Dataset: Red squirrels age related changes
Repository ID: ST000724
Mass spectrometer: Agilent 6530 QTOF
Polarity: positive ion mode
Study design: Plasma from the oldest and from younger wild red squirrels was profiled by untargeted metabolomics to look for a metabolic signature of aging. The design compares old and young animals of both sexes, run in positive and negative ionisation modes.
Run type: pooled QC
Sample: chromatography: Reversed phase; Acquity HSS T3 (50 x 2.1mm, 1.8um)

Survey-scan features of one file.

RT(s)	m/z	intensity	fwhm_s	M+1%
1172	969.215	1.8e4	14	-
1172	969.075	1.7e4	13	-
1178	303.157	1.8e4	5	16
1181	503.335	3.0e4	5	33
1182	445.332	3.5e4	5	32
1183	335.220	2.6e4	5	22
1184	293.209	1.5e4	5	20
1187	331.189	1.8e4	5	20
1190	337.235	2.8e4	5	21
1192	235.169	1.8e4	5	15
1192	261.147	2.8e4	5	17
1200	337.236	3.1e4	5	23
1202	481.354	2.7e5	5	30
1202	503.335	1.3e5	5	30
1202	983.679	6.2e4	4	65
1202	371.205	1.8e4	5	20
1202	565.306	1.7e4	5	34
1207	261.147	1.7e4	7	18
1212	281.173	2.5e4	5	17
1215	263.163	4.6e4	5	15
1215	335.220	2.1e4	6	20
1224	337.236	9.9e4	5	20
1225	409.220	2.3e4	5	23
1232	421.221	2.9e4	5	25
1248	301.142	3.9e4	4	17
1252	289.155	6.4e4	4	13
1252	267.173	4.7e4	4	15
1253	335.127	2.2e4	5	23
1253	339.252	2.3e4	4	20
1256	935.024	3.0e4	7	-
1256	935.270	1.9e4	5	-
1258	301.142	9.8e4	4	18
1258	279.161	2.8e4	4	20
1258	205.086	1.6e4	5	15
1270	971.041	3.1e4	5	-
1270	971.159	2.2e4	5	-
1271	970.695	5.0e4	6	-
1271	970.931	4.0e4	5	-
1276	356.279	2.2e4	4	-
1277	265.177	2.1e4	4	17
1278	339.250	3.6e4	4	18
1285	400.342	2.0e4	4	28
1288	295.225	1.7e4	5	-
1294	339.194	1.6e4	4	22
1295	277.180	1.5e4	3	18
1295	426.358	2.9e4	3	33
1295	349.236	1.5e4	4	20
1296	319.225	5.6e4	4	19
1296	279.232	4.1e4	4	18
1297	317.209	1.9e4	5	23
1299	468.309	3.9e4	4	26
1299	490.290	2.6e4	4	26
1303	518.325	1.3e5	4	28
1303	540.307	8.2e4	3	29
1303	335.220	6.1e4	3	18
1303	295.225	1.9e4	5	25
1303	278.639	1.5e4	4	30
1305	429.298	3.3e4	4	27
1307	309.205	7.9e4	4	18
1308	319.225	6.3e4	6	20
1308	297.242	1.6e4	11	-
1309	357.279	2.0e4	4	27
1309	415.283	1.8e4	3	28
1310	321.241	1.2e5	4	20
1310	380.256	4.7e4	4	22
1310	343.224	3.3e4	3	21
1310	280.159	3.2e4	3	-
1310	339.159	2.9e4	4	22
1310	361.235	1.7e4	3	26
1310	281.247	1.5e4	7	-
1312	518.326	9.8e5	4	29
1312	540.309	4.8e5	4	28
1312	278.640	6.9e4	4	29
1312	537.300	3.4e4	3	60
1313	482.325	1.5e4	4	27
1314	428.373	2.0e4	3	32
1314	476.277	5.3e4	3	28
1315	401.198	1.9e5	3	19
1315	379.216	7.4e4	3	-
1315	396.241	3.1e4	3	22
1315	779.404	2.1e4	3	46
1316	494.325	6.8e4	6	26
1316	516.306	3.9e4	6	29
1316	429.299	1.5e4	3	32
1317	373.236	3.5e4	3	23
1318	125.986	6.2e4	51	-
1318	84.960	2.6e4	51	-
1320	542.322	3.3e5	4	28
1320	279.647	7.4e4	4	29
1320	288.634	1.6e4	4	34
1321	520.339	1.1e6	3	29
1321	539.311	3.1e4	3	53
1322	482.325	1.3e5	3	26
1322	545.343	9.1e4	3	18
1322	566.322	8.0e4	4	32
1323	478.294	7.4e4	3	25
1323	504.307	4.4e4	4	26
1323	568.338	2.9e4	3	31
1323	291.648	2.3e4	3	36
1323	500.276	1.5e4	3	-
1324	502.294	3.8e4	3	30
1324	385.292	1.7e4	5	23
1325	279.194	5.9e4	3	-
1325	416.374	4.9e4	3	29
1325	143.959	2.1e4	15	-
1325	184.985	1.8e4	15	9
1326	321.241	8.9e4	2	20
1326	429.320	6.7e4	4	24
1326	337.236	3.8e4	3	21
1326	473.346	7.7e4	4	26
1326	281.247	2.2e4	3	17
1326	468.392	2.1e4	4	30
1327	517.372	4.0e4	4	30
1327	542.324	4.7e5	5	28
1327	279.648	6.8e4	3	32
1327	539.314	6.0e4	3	58
1327	288.634	1.9e4	5	31
1328	798.979	2.5e4	3	96
1328	548.301	2.0e4	4	56
1328	520.342	2.7e6	4	31
1329	544.341	6.9e5	4	31
1330	997.626	6.0e4	3	58
1330	568.339	5.3e4	4	31
1330	551.313	1.5e4	5	68
1330	561.396	1.5e4	5	35
1330	478.294	2.0e5	4	24
1330	566.323	8.4e4	6	31
1331	502.295	8.5e4	3	26
1331	500.276	2.8e4	4	30
1331	526.294	2.0e4	3	-
1331	496.340	9.1e5	3	28
1331	991.670	9.9e4	2	53
1331	527.308	1.9e4	4	48
1331	973.624	1.8e4	3	52
1331	524.281	1.6e4	4	30
1332	518.322	1.9e5	4	26
1332	267.647	3.5e4	4	29
1333	508.339	2.6e4	5	28
1333	323.256	2.1e4	8	22
1334	415.214	2.7e4	3	24
1335	546.357	6.0e4	4	32
1335	125.986	5.6e4	6	-
1335	184.985	2.1e4	6	8
1336	387.252	5.1e4	3	25
1336	84.960	2.4e4	6	-
1336	143.959	2.4e4	6	-
1336	331.226	1.6e4	3	24
1336	365.269	1.5e4	3	26
1336	321.241	6.3e4	3	20
1336	311.223	2.1e4	2	-
1337	518.324	5.3e5	6	26
1337	267.648	7.2e4	2	28
1337	515.313	6.8e4	5	57
1338	762.978	3.5e4	4	81
1338	524.301	2.6e4	3	57
1338	771.965	1.5e4	4	96
1338	496.341	3.1e6	4	29
1339	991.674	2.0e6	3	57
1340	949.625	1.7e4	3	50
1340	522.357	2.5e5	3	29
1340	454.294	3.9e4	3	27
1341	480.311	2.2e4	3	-
1341	540.322	1.8e4	4	69
1342	546.358	4.5e5	3	28
1342	568.340	1.5e5	4	30
1342	292.656	3.0e4	3	31
1343	504.313	2.1e4	4	37
1343	570.356	1.2e5	3	32
1343	592.338	6.5e4	2	34
1343	125.986	4.5e4	5	-
1343	84.960	2.0e4	4	-
1344	528.319	3.1e4	3	-
1344	506.360	1.8e4	3	34
1344	371.295	1.7e4	2	29
1344	529.340	1.6e4	3	28
1345	280.656	7.1e4	6	33
1345	544.339	5.1e5	6	28
1345	541.328	6.1e4	4	57
1345	550.315	2.6e4	4	57
1345	289.642	2.3e4	6	31
1346	522.357	2.5e6	4	30
1346	802.001	2.8e4	4	94
1347	480.310	1.7e5	3	25
1347	502.292	3.2e4	3	27
1348	548.371	2.6e4	3	-
1349	518.323	2.0e4	9	30
1349	513.357	1.5e4	4	-
1350	367.190	3.0e4	3	20
1350	572.371	3.4e4	3	35
1350	594.351	2.7e4	3	38
1351	510.357	7.0e5	3	28
1351	532.339	4.5e5	3	26
1351	377.268	1.4e5	4	23
1351	274.656	4.4e4	4	30
1351	529.329	2.1e4	3	59
1352	512.461	1.7e4	3	32
1352	468.310	1.6e4	3	33
1353	391.330	1.5e4	3	27
1353	482.362	7.7e4	3	28
1354	548.373	3.2e5	3	31
1354	570.355	2.8e5	3	30
1354	504.344	4.8e4	3	31
1354	293.664	2.6e4	3	37
1354	351.254	1.6e4	3	21
1355	279.232	2.0e5	3	19
1355	335.152	6.4e4	3	19
1355	317.179	5.5e4	3	19
1355	261.221	2.7e4	3	21
1355	595.403	2.6e4	2	44
1355	323.198	2.0e4	3	-
1355	337.270	2.3e4	6	21
1356	546.354	7.0e5	4	29
1356	420.775	4.0e4	3	50
1356	524.372	1.2e6	4	30
1356	543.344	3.8e4	3	61
1356	805.023	1.5e4	3	88
1357	281.663	5.2e4	4	29
1357	536.370	1.7e4	7	37
1357	552.331	1.5e4	3	61
1357	482.327	4.1e4	3	28
1358	84.960	1.9e4	14	-
1359	508.377	1.5e5	3	30
1359	530.360	1.1e5	3	33
1359	303.232	4.6e4	4	-
1359	184.985	2.4e4	14	-
1359	125.986	4.5e4	13	-
1359	269.227	3.8e4	2	22
1359	143.959	3.3e4	14	-
1359	353.266	3.2e4	2	-
1359	282.279	2.4e4	3	-
1360	441.298	4.1e4	2	27
1361	805.025	2.8e4	5	86
1361	552.832	1.6e4	5	48
1362	524.373	2.7e6	5	31
1363	482.326	8.8e4	4	25
1363	552.332	2.8e4	5	55
1363	290.649	1.7e4	6	32
1364	543.344	5.8e4	4	61
1364	808.033	1.5e4	3	84
1364	504.309	1.5e4	4	31
1364	273.258	1.8e4	3	-
1365	305.248	3.2e4	3	21
1365	421.784	2.4e4	5	58
1365	546.355	1.9e6	3	31
1365	379.284	2.6e5	3	21
1365	357.300	1.8e4	2	22
1366	572.372	5.9e5	3	30
1366	550.389	2.8e5	3	30
1366	281.248	2.7e4	5	20
1366	289.253	1.9e4	3	26
1366	544.345	1.8e4	5	33
1366	599.435	3.4e4	4	49
1366	411.253	2.9e4	3	26
1367	337.168	8.1e4	5	20
1367	319.195	5.9e4	5	20
1367	325.213	1.7e4	5	22
1368	457.340	2.1e4	4	30
1369	273.258	5.6e4	3	22
1370	488.313	2.0e4	3	-
1370	530.358	1.6e4	3	38
1370	466.330	7.1e4	3	28
1371	538.389	2.3e5	3	29
1371	560.371	2.1e5	5	29
1371	143.959	4.1e4	6	-
1371	184.985	3.4e4	5	8
1371	288.671	2.2e4	3	32
1371	145.954	1.6e4	6	-
1373	532.376	3.8e5	3	28
1373	510.393	1.4e5	3	30
1373	468.346	9.8e4	3	-
1373	732.479	4.7e4	3	41
1373	469.342	4.3e4	2	-
1373	678.470	1.4e4	4	45
1373	395.222	8.0e4	5	23
1373	295.195	3.6e4	5	17
1373	490.328	3.5e4	3	-
1373	336.222	3.3e4	4	-
1373	354.196	2.1e4	5	23
1373	379.218	1.9e4	5	-
1373	551.435	1.6e4	4	-
1373	503.371	1.5e4	3	37
1373	700.452	1.5e4	3	-
1374	574.387	3.8e4	3	-
1374	569.385	3.6e4	5	33
1374	431.315	1.6e4	3	30
1375	585.379	7.0e4	6	35
1377	567.371	4.2e4	6	35
1377	583.365	2.0e5	4	33
1378	380.211	9.2e4	5	23
1378	321.211	7.5e4	4	20
1378	546.357	6.8e4	3	32
1378	603.465	5.0e4	4	38
1378	364.208	4.1e4	4	31
1378	332.293	3.8e4	3	-
1378	310.311	2.5e4	3	27
1378	327.228	2.4e4	3	18
1378	339.186	2.0e4	5	24
1378	362.236	2.0e4	4	-
1378	378.205	2.0e4	4	36
1378	283.264	1.8e4	4	-
1378	467.207	1.8e4	4	24
1378	878.727	1.6e4	4	-
1378	518.323	1.6e4	3	-
1378	836.544	1.6e4	3	48
1378	578.412	1.5e4	4	39
1378	381.297	7.1e4	3	26
1379	574.386	5.5e5	2	30
1379	647.567	3.0e4	3	43
1379	812.542	2.2e4	3	50
1379	834.531	2.1e4	4	55
1379	552.404	1.9e5	4	31
1381	293.248	4.7e5	3	19
1381	315.230	1.1e5	3	21
1381	166.101	3.9e4	3	20
1381	261.221	3.1e4	3	20
1381	312.221	1.5e4	3	41
1383	409.238	1.9e4	3	23
1384	347.230	1.5e4	3	24
1386	125.986	6.6e4	12	-
1386	143.959	5.1e4	12	-
1386	184.985	4.5e4	12	7
1387	84.960	2.8e4	13	-
1387	145.954	2.0e4	12	10
1387	99.969	1.6e4	12	-
1388	365.246	4.2e5	3	24
1388	343.264	1.4e5	3	25
1388	360.290	7.6e4	3	26
1388	191.109	2.5e4	3	28
1388	413.267	1.6e5	3	27
1388	391.285	2.7e4	3	27
1389	783.574	2.9e4	3	52
1390	393.299	1.0e6	3	24
1390	371.316	1.1e5	3	24
1390	763.607	8.7e4	3	48
1390	319.264	9.3e5	3	22
1390	341.246	2.4e5	3	22
1390	287.237	7.0e4	3	19
1390	338.238	6.3e4	3	45
1390	179.109	6.3e4	3	23
1390	336.290	3.8e4	3	26
1391	326.237	2.6e4	3	46
1392	445.329	5.4e4	3	27
1392	423.328	2.0e4	2	34
1392	167.109	6.8e4	4	22
1392	314.237	5.7e4	3	41
1392	263.237	4.4e4	3	22
1392	317.246	2.5e4	4	21
1392	187.622	2.4e4	3	22
1393	295.264	2.8e5	3	21
1394	423.254	6.7e4	4	27
1394	323.227	3.6e4	4	20
1394	407.254	2.5e4	4	33
1394	836.544	1.7e4	3	50
1394	607.498	1.5e4	3	43
1395	364.253	2.6e4	4	30
1395	382.227	1.9e4	5	26
1398	360.325	3.2e5	3	24
1398	338.343	2.0e5	3	23
1399	580.436	6.4e4	4	34
1399	602.418	3.5e4	3	-
1400	877.727	4.1e4	10	61
1401	367.262	1.6e5	3	24
1401	345.279	5.2e4	3	25
1401	362.308	2.4e4	3	27
1402	343.261	4.7e4	3	22
1402	321.280	1.1e5	4	24
1402	180.117	2.6e4	4	24
1403	816.576	2.3e4	5	55
1403	802.596	1.5e4	4	52
1404	175.622	5.5e4	4	21
1404	290.238	1.7e4	3	39
1409	441.299	3.4e4	10	31
1410	297.279	1.1e5	3	20
1410	168.116	3.8e4	4	24
1410	188.630	3.7e4	4	26
1410	316.253	3.2e4	3	42
1410	594.449	2.7e4	3	36
1411	541.353	1.6e4	4	34
1414	125.986	7.9e4	30	-
1414	84.960	3.4e4	31	-
1415	99.969	1.9e4	31	-
1416	445.368	4.4e4	4	31
1417	485.361	1.3e5	3	31
1417	145.954	2.3e4	30	10
1418	141.959	1.5e4	40	-
1420	675.544	5.9e4	4	40
1420	697.525	2.7e4	4	44
1422	143.959	6.0e4	30	-
1422	555.371	2.1e4	3	28
1423	184.985	4.8e4	30	8
1423	608.466	4.6e4	4	36
1423	630.449	2.5e4	4	38
1423	539.375	1.7e4	3	30
1426	701.561	1.2e5	4	43
1426	723.543	7.6e4	4	46
1426	370.258	2.3e4	4	41
1426	641.407	4.3e4	4	35
1427	778.540	5.2e4	4	48
1427	800.528	4.6e4	4	53
1427	497.364	2.9e4	4	29
